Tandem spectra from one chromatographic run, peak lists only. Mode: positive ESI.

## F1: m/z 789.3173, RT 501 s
strong (>30%): 789.317
medium (5-30%): 184.074 356.068 357.069
weak (<5%): 145.065 147.046 191.074 195.050 285.007 287.006 337.103 355.067 358.065 359.073 445.233 785.531 787.438 787.510

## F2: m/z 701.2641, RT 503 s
strong (>30%): 701.265
weak (<5%): 147.047 287.007 355.068 356.068 357.066 358.066

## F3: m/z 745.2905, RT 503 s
strong (>30%): 745.291
medium (5-30%): 357.068
weak (<5%): 133.088 145.066 147.046 148.048 184.073 191.074 195.050 285.012 287.005 337.099 355.068 356.073 358.068 742.466 743.420 743.487

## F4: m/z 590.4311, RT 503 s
strong (>30%): 587.410 588.411
medium (5-30%): 87.044 99.008 99.081 108.087 115.075 117.091 157.122 175.131 180.991 209.058 309.228 379.206 397.225 411.359 412.363 572.450

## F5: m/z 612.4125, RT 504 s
strong (>30%): 612.413
weak (<5%): 117.090 175.132 179.068 180.991 259.033 269.136 315.096 317.170 331.212 389.164 389.252 505.323 563.376 609.344 609.401 609.907 610.346

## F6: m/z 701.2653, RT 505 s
strong (>30%): 701.265
weak (<5%): 147.048 337.104 355.067 356.068 357.068 358.066 359.069 365.135 697.442 698.491 699.416

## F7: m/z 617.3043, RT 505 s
strong (>30%): 540.005 614.213 615.212 617.305
medium (5-30%): 259.034 269.134 315.094 331.953 389.166 393.969 413.976 415.972 455.986 475.990 477.989 558.014 613.215 613.915

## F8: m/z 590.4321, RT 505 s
strong (>30%): 285.008 355.069 411.361 587.409
medium (5-30%): 87.044 108.085 115.075 117.091 145.068 157.123 175.133 189.093 193.070 225.041 356.069 357.065 412.365 588.413

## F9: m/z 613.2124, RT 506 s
strong (>30%): 613.212
weak (<5%): 117.089 175.131 179.069 259.033 269.134 286.011 287.005 315.090 331.209 337.103 357.065 358.072 389.251 447.287 563.374 610.353 611.401

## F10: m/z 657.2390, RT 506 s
strong (>30%): 657.238
weak (<5%): 133.084 337.097 338.104 339.108 340.110 357.066 358.066 359.068 611.397 655.427

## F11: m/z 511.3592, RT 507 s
strong (>30%): 511.359
weak (<5%): 133.086 509.307 509.341 509.389

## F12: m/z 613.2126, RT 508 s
strong (>30%): 611.404 613.212
medium (5-30%): 610.343
weak (<5%): 117.092 161.127 203.014 337.104 357.066 389.249 427.348 435.366 447.285 505.288 610.857 611.288

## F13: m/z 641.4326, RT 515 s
strong (>30%): 641.433
medium (5-30%): 325.196
weak (<5%): 115.076 117.090 175.133 186.123 233.173 283.262 284.261 297.280 331.211 337.106 338.104 389.248 447.293 505.333 563.372 638.429

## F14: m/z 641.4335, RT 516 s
strong (>30%): 641.433
weak (<5%): 117.090 157.110 175.132 186.123 233.173 283.264 297.282 325.199 331.210 337.102 389.249 447.292 505.334 563.374 564.378 621.416 638.419

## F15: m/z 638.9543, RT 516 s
strong (>30%): 117.091 157.103 175.132 186.123 233.173 283.263 325.196 337.103 389.250 447.296 505.331 563.370
medium (5-30%): 157.119 255.156 313.196 331.209 338.107 621.418

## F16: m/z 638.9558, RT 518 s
strong (>30%): 117.090 157.104 175.132 233.175 283.260 325.199 337.102 389.252 447.289 505.330 621.413
medium (5-30%): 115.075 186.124 291.219 313.196 326.199 331.204 563.368

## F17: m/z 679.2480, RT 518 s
strong (>30%): 337.103 365.135
medium (5-30%): 338.108 366.138
weak (<5%): 367.141 677.446

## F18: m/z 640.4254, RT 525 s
strong (>30%): 640.425
medium (5-30%): 283.263 325.199 337.102
weak (<5%): 115.074 117.092 133.086 156.094 284.264 305.157 311.294 387.236 445.276 563.383 637.350 637.421 637.486

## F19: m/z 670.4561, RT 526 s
strong (>30%): 670.456
weak (<5%): 117.091 157.104 175.132 233.175 283.263 325.197 331.212 337.104 365.136 389.248 447.289 505.331 563.377 564.390 621.417 667.515 668.516

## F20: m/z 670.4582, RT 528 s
strong (>30%): 670.457
weak (<5%): 117.091 157.105 175.134 186.124 233.176 313.197 331.208 365.136 389.250 390.255 447.293 448.300 505.335 506.337 563.374 621.417 667.502

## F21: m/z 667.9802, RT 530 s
strong (>30%): 117.091 157.103 157.120 175.132 186.125 233.174 283.263 309.278 313.197 331.208 389.251 447.293 448.292 505.334 563.376 621.418
medium (5-30%): 215.146 337.102

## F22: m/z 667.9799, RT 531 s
strong (>30%): 99.082 117.091 157.107 175.134 233.174 283.263 309.278 389.252 447.292 505.335 563.376 564.380 621.422
medium (5-30%): 115.074 365.132 371.235 407.201 445.264

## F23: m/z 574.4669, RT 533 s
strong (>30%): 154.087 261.111 337.103 365.129 556.456
medium (5-30%): 136.074 137.060 142.086 155.072 172.096 190.107 208.116 338.106 366.135 538.441 539.451 557.457 571.415

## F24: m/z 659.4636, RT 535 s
strong (>30%): 115.076
medium (5-30%): 97.062 116.079 117.091 156.097 175.133 311.180 329.191 387.236 445.278 447.294 503.324 505.335 561.357 563.375 621.426 657.488 659.466

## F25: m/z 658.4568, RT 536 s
strong (>30%): 115.075 655.431 655.932 656.437
medium (5-30%): 97.065 117.091 173.117 175.130 185.118 311.181 329.193 337.102 387.234 445.278 447.283 503.318 562.365 656.932

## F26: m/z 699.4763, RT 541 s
strong (>30%): 699.475
weak (<5%): 117.091 157.104 175.131 184.073 186.124 215.147 233.175 313.195 331.211 389.251 447.289 448.297 505.332 506.338 563.372 621.417 679.467

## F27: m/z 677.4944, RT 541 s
strong (>30%): 337.104 365.135
medium (5-30%): 87.044 108.086 115.075 117.091 157.122 175.132 338.107 366.137
weak (<5%): 99.080 137.106 233.173

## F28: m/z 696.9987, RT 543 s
strong (>30%): 115.075 117.091 157.104 157.121 175.133 186.124 233.175 313.194 331.207 389.248 447.292 505.334 563.377 621.421 622.420 679.462
medium (5-30%): 371.238 390.254

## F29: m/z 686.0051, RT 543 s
strong (>30%): 115.076 117.091 175.133 233.175 331.209 389.250 447.290 505.333 563.375 621.417
medium (5-30%): 99.081 108.087 157.104 157.121 313.200 387.238 445.275 679.456

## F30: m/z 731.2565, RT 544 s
strong (>30%): 731.257
weak (<5%): 117.091 147.046 184.072 189.094 264.266 337.108 360.025 431.079 570.477 699.479 699.977 728.496 728.999 729.507

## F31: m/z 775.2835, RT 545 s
strong (>30%): 775.283
medium (5-30%): 184.073
weak (<5%): 145.066 337.104 359.023 431.093 771.540 771.980 772.543 773.543

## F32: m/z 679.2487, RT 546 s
strong (>30%): 337.104 365.134
medium (5-30%): 338.106 366.138 677.441
weak (<5%): 108.086 115.075 117.091 175.133 367.140

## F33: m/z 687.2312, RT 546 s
strong (>30%): 115.075 687.231
medium (5-30%): 97.064 117.090 175.133 185.115 311.182 387.236 389.249 445.278 447.293 503.317 505.333 561.360 563.367 684.453 684.960 685.457

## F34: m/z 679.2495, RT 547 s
strong (>30%): 337.104 365.135
medium (5-30%): 338.107 366.138 677.443
weak (<5%): 115.074 117.090 367.143

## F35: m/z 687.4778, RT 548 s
strong (>30%): 115.075 684.457 684.953 685.455
medium (5-30%): 87.044 116.078 117.091 173.118 175.132 231.162 233.175 311.182 329.191 387.240 445.279 503.315 561.356 685.959

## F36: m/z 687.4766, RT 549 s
strong (>30%): 684.452 684.955 685.458
medium (5-30%): 115.076 311.183 387.234 661.449 685.952
weak (<5%): 117.090 157.124 173.118 329.197 445.275 446.280 503.318 504.330 561.357 661.951

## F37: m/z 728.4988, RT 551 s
strong (>30%): 728.497
weak (<5%): 117.091 157.105 175.133 186.126 233.174 313.198 389.252 447.290 505.333 563.372 621.418 622.424 679.460 724.969 725.488 725.835 726.169

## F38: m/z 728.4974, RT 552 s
strong (>30%): 728.498
weak (<5%): 117.091 157.104 157.123 175.132 186.123 233.174 313.199 389.248 447.290 505.332 563.373 621.417 679.461 724.968 725.488 725.831 726.166

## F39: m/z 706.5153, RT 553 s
strong (>30%): 108.085 117.090 175.133 365.135
medium (5-30%): 87.044 99.081 101.097 115.077 137.105 157.123 166.127 184.073 233.176 366.140 702.957 703.456 703.527
weak (<5%): 309.226

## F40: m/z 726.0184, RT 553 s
strong (>30%): 117.091 175.133 186.125 233.175 389.251 447.293 505.332 563.376 621.414 679.459 724.466
medium (5-30%): 115.075 157.106 157.119 331.206 371.242 564.380 723.399

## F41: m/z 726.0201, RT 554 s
strong (>30%): 117.091 157.104 175.132 186.125 233.174 331.210 389.249 447.291 505.333 563.373 621.416 679.457 724.465
medium (5-30%): 215.145 313.195 448.294 506.336 680.461

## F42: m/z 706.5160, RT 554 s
strong (>30%): 108.086 117.090 175.132 365.134
medium (5-30%): 87.045 99.081 101.095 115.076 137.107 157.121 166.128 184.072 233.173 366.137 702.952 703.455
weak (<5%): 291.214 337.101

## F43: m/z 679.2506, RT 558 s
strong (>30%): 337.104 365.135
medium (5-30%): 184.073 338.106 366.137
weak (<5%): 367.139

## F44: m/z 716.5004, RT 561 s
strong (>30%): 713.474 713.975 714.476
medium (5-30%): 115.075 262.253 690.471 714.979
weak (<5%): 117.091 184.073 250.251 263.253 264.265 280.263 387.234 445.274 516.478 534.483 690.978

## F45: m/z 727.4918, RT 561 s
strong (>30%): 727.490
medium (5-30%): 115.075 156.102 550.489 568.490 569.495 724.397 725.495 725.835
weak (<5%): 117.092 157.124 174.113 389.254 505.326 570.486 679.455 724.479 725.425

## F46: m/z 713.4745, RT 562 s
strong (>30%): 713.474
medium (5-30%): 87.044 262.254
weak (<5%): 115.076 117.091 157.122 250.254 263.254 264.270 280.264 389.255 417.248 516.477 621.421 679.465 690.474 690.973 691.486

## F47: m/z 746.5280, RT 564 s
strong (>30%): 117.090 157.105 157.120 175.133 186.123 233.175 389.248 447.292 505.335 563.376 621.416 679.459 737.500
medium (5-30%): 99.082 115.075 313.198 331.211 506.339

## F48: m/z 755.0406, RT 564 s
strong (>30%): 117.091 157.104 157.122 175.133 186.123 233.175 331.211 389.252 447.292 505.333 563.372 564.376 621.419 679.460 737.501
medium (5-30%): 115.075 506.337 680.460

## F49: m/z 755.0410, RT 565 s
strong (>30%): 99.080 115.075 117.091 157.121 175.132 186.124 233.174 331.208 389.249 447.290 505.333 563.378 621.419 679.461 737.500
medium (5-30%): 157.104 313.198 448.295

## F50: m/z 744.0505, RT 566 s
strong (>30%): 115.075 117.091 157.122 175.132 233.174 389.250 447.292 505.334 563.377 621.415 679.458 737.504
medium (5-30%): 108.085 157.103 186.125 313.197 331.209 448.294

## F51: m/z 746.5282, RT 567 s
strong (>30%): 115.075 117.091 157.104 157.122 175.132 186.124 233.175 389.249 447.290 505.334 563.375 621.417 679.462 737.500
medium (5-30%): 99.081 313.199 331.208 445.274

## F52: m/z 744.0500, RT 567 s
strong (>30%): 115.075 117.091 157.122 175.133 233.174 313.198 331.207 389.250 447.291 505.332 563.373 621.417 679.460 737.501
medium (5-30%): 99.080 157.106 186.124 445.276

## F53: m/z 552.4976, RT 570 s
strong (>30%): 280.264 550.625
medium (5-30%): 60.047 238.253 250.253 262.252 263.238 268.261 281.265 282.272 298.275 299.278 314.268 337.107 509.313 534.490
weak (<5%): 252.273 397.044

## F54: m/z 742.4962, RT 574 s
strong (>30%): 742.496
weak (<5%): 87.045 115.076 117.091 157.122 200.122 203.127 341.192 389.249 417.245 447.289 475.288 505.330 563.375 621.411 679.464 719.496 737.501

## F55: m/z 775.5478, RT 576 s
strong (>30%): 115.075 117.091 157.122 175.133 186.124 233.174 389.250 447.293 505.334 563.373 621.417 679.459 737.502
medium (5-30%): 157.105 331.206 371.238 448.297 564.383

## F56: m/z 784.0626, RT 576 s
strong (>30%): 117.091 157.104 175.132 186.123 233.175 331.210 389.248 447.292 505.334 563.376 621.415 679.460 737.503
medium (5-30%): 99.080 115.075 157.121 313.197 564.376

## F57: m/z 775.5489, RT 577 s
strong (>30%): 115.075 117.091 157.103 157.122 175.132 186.124 233.174 389.251 447.291 505.334 563.375 621.417 679.458
medium (5-30%): 99.080 313.199 331.209 622.419 737.501

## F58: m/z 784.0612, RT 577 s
strong (>30%): 117.091 157.105 157.120 175.133 186.123 233.175 331.209 389.249 447.293 505.333 563.376 621.416 622.422 679.457 737.499
medium (5-30%): 215.145 506.338 564.381

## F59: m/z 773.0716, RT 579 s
strong (>30%): 115.075 117.091 157.104 157.122 175.133 186.124 233.175 389.250 447.292 505.334 563.375 621.418 679.458 737.499
medium (5-30%): 99.081 313.199 331.208 445.275

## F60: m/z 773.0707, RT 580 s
strong (>30%): 115.075 117.091 157.103 157.121 175.132 233.173 389.249 447.291 505.335 563.374 621.417 679.460 737.500 771.515
medium (5-30%): 331.210 387.235 445.280 503.319

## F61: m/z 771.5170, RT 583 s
strong (>30%): 771.518
medium (5-30%): 87.045 115.076 117.090 233.175 447.294 563.379 621.419
weak (<5%): 99.081 157.122 175.132 200.119 389.255 445.277 505.337 679.460 737.499 738.502

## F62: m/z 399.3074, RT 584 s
strong (>30%): 399.309
medium (5-30%): 396.461
weak (<5%): 116.970 147.118

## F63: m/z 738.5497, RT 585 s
strong (>30%): 738.549
weak (<5%): 184.071 264.273 467.307 484.326 518.493 576.492 735.508 736.004 736.044 736.415 736.528 736.926

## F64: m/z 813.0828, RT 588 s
strong (>30%): 117.091 157.104 157.122 175.132 186.125 233.176 389.251 447.292 505.333 506.338 563.377 621.418 622.422 679.459 680.465 737.500 795.539
medium (5-30%): 331.209

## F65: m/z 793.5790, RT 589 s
strong (>30%): 87.045 99.080 108.086 115.075 117.091 137.106 157.122 175.133 233.174
medium (5-30%): 97.066 101.096 118.094 166.129 195.145 204.155 291.216 309.227 367.270

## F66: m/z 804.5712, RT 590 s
strong (>30%): 115.075 117.091 157.105 157.121 175.133 186.125 233.174 389.248 447.292 505.335 563.376 621.418 679.457 737.500 795.540
medium (5-30%): 99.080 331.208 445.275

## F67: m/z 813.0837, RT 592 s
strong (>30%): 117.091 157.104 157.121 175.133 186.123 233.175 389.252 447.292 505.334 563.374 621.419 679.459 737.501 795.545
medium (5-30%): 115.075 215.145 680.462 738.504

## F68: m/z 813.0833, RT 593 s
strong (>30%): 115.075 117.091 157.104 157.123 175.132 186.124 233.173 331.210 389.250 447.293 505.331 563.374 621.419 622.426 679.460 737.501 738.508 795.540

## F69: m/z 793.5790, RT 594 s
strong (>30%): 87.044 108.086 115.076 117.091 137.106 157.122 175.133 233.174
medium (5-30%): 99.082 159.138 166.127 176.135 215.164 291.220 367.273 417.249 425.310 475.284

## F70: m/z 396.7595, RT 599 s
strong (>30%): 115.963 145.101 394.341

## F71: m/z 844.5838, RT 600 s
strong (>30%): 844.583
medium (5-30%): 117.091 389.252 447.290 505.332 563.375 621.418 679.460
weak (<5%): 99.080 157.103 157.119 175.133 186.124 233.173 331.210 680.466 737.498 795.545

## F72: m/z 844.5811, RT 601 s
strong (>30%): 844.583
medium (5-30%): 389.251 447.293 505.333 563.375 621.416 679.458 737.501
weak (<5%): 99.081 115.077 117.091 157.104 157.122 175.133 186.123 233.175 331.208 795.541

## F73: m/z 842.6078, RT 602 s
strong (>30%): 99.080 115.077 117.091 157.104 157.122 175.132 186.125 233.175 331.209 389.252 447.291 505.333 563.375 621.418 679.459 737.501 795.537
medium (5-30%): 738.506

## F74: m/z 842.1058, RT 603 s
strong (>30%): 99.080 115.075 117.091 157.104 157.122 175.133 186.124 233.177 389.250 447.292 505.334 563.375 621.415 622.422 679.463 680.457 737.500 795.543

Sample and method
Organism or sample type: Homo sapiens
Acquired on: maXis
Preparation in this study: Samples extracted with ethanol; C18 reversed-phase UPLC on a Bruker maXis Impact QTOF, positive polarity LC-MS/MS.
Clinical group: healthy late preterm infant
Material: feces
Method: C18 RP-UPLC maXis Impact positive mode
Keywords: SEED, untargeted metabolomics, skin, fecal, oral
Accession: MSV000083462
